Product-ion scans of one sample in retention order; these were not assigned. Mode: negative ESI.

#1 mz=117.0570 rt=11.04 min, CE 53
73.0297 100
71.0502 43
91.9754 43

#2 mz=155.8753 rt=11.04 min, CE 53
57.9755 100
155.8757 27
80.1244 7
127.2248 6
139.8028 5
82.1472 5
66.2921 5
64.0759 5
62.7659 5
54.5340 5
54.1163 5

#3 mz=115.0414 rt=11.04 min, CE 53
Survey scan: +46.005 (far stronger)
91.9756 100
104.1065 23
108.1364 23
75.9381 23

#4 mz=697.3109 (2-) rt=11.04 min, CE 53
697.3123 100
850.6083 50
981.4595 38
573.6473 37
182.0407 30

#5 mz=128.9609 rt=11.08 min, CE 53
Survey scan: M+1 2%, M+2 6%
122.1156 100
80.6360 99
116.5134 96
83.8440 82
58.1727 80
50.9661 74
70.2845 74

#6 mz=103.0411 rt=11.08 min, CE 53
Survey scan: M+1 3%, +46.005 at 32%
59.0136 100
103.0413 91
57.0344 47
73.0295 45

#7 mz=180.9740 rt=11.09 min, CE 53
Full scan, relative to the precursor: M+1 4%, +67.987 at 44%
112.9867 100
91.9726 64
110.0005 56
112.0106 51
64.0861 48

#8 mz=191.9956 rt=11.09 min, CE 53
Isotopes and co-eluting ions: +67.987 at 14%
79.9578 100
124.0087 70
64.9704 2
134.0437 2
83.1066 2
116.0638 2
70.8882 2

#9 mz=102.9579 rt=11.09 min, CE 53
59.0137 100
73.0297 79
57.0344 79

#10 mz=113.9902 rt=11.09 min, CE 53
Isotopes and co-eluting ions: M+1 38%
63.3182 100
83.8627 94
55.9749 85
66.1425 85
59.4093 80

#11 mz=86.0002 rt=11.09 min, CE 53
86.0002 100
69.7004 27
64.9224 26
66.3122 26
77.5136 24
67.3244 23
81.1751 22
57.0984 22
51.5434 22
53.3021 21
57.0923 21
50.0479 20

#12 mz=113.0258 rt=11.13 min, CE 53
84.9911 100
91.9730 26
85.0300 24
96.8987 17

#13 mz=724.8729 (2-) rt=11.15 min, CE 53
112.9871 100
588.8983 40
452.9230 30
520.9101 18
316.9475 7
384.9354 7
656.8864 7
180.9736 6
248.9601 5
724.8749 4

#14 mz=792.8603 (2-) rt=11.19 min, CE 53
112.9871 100
656.8860 55
520.9103 46
588.8990 30
724.8739 16
384.9357 12
452.9229 12
180.9740 10
792.8620 9
248.9604 8
316.9480 5
996.8317 5
928.8411 4
1064.8074 4

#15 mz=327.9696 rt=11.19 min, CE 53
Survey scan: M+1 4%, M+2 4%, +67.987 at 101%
79.9577 100
124.0087 87
191.9960 13
91.9743 5

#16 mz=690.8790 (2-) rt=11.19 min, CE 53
112.9872 100
656.8880 19
724.8736 15
316.9472 13
588.8973 13
520.9100 13
452.9232 13
792.8616 12
180.9745 11
860.8535 10
248.9613 9
928.8331 9
384.9341 7
891.5493 6

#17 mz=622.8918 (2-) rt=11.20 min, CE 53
91.9734 100
707.2722 35
112.9867 33
128.4688 33
88.1473 32
346.5389 31
194.9431 30
360.1610 28
389.5147 27
169.4755 26

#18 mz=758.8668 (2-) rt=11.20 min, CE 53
112.9871 100
248.9611 15
588.9000 13
928.8295 13
792.8610 12
316.9484 12
996.8276 12
180.9736 11
520.9078 10
656.8811 10
860.8416 10
452.9221 10
724.8729 9
384.9353 8

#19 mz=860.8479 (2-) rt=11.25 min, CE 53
724.8743 100
588.8984 98
656.8867 47
792.8623 32
180.9741 29
452.9230 25
520.9105 24
860.8486 21
248.9603 20
1200.7811 12
316.9476 12
1064.8110 11
1132.8026 10
996.8270 10

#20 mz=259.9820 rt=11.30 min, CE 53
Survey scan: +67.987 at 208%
195.7812 100
124.0084 83
79.9575 80
214.1835 73
164.0540 69
216.9751 67
55.9577 52

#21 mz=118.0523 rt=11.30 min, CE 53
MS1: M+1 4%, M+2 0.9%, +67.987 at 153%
74.0249 100
72.0092 53
118.0525 34

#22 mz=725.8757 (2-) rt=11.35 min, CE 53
112.9870 100
589.9026 37
453.9262 20
113.9902 20
452.9234 17
521.9127 15
588.8979 12
316.9488 8
657.8880 7
384.9342 6
248.9603 5
180.9744 5
520.9073 4
861.8444 4

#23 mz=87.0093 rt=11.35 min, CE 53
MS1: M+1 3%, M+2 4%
87.0095 100
57.1040 14
68.6213 12
58.6995 12

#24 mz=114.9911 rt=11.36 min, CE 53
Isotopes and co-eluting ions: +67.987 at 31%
91.9728 100
99.0730 75
86.9267 74
97.4338 67
100.5391 66
59.1444 65
59.3432 54

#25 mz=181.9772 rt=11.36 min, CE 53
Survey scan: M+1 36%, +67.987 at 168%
147.8931 100
179.2314 97
68.8892 88
129.0060 85

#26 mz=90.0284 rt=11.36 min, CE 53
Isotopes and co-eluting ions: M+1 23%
90.0285 100
51.3990 6
84.8357 5
59.3397 5
57.9530 5
55.4228 4

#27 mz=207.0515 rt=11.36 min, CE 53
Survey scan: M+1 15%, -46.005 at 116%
156.9386 100
75.4001 99
76.8163 98
149.3690 98
116.5764 95
94.9291 88
53.9545 84

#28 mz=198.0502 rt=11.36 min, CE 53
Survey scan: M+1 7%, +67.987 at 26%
88.0411 100
130.0634 15
112.0531 3

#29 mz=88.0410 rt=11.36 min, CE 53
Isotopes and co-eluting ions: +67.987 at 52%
88.0410 100
80.4171 4
59.1211 3
55.8683 3
64.7472 3
80.1908 3
52.3697 3
54.2832 3

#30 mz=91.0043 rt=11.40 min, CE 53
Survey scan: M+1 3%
72.3000 100
53.8147 88
69.2455 88
64.2031 80
57.9580 80
52.4660 76

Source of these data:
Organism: Rattus norvegicus
Mass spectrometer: Thermo Q Exactive Orbitrap
Study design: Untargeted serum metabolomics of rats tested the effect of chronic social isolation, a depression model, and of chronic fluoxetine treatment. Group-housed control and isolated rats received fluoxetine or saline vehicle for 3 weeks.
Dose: 15 mg/kg/day
Material: serum
Time: 3 weeks treatment
Health: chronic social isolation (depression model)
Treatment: fluoxetine
Data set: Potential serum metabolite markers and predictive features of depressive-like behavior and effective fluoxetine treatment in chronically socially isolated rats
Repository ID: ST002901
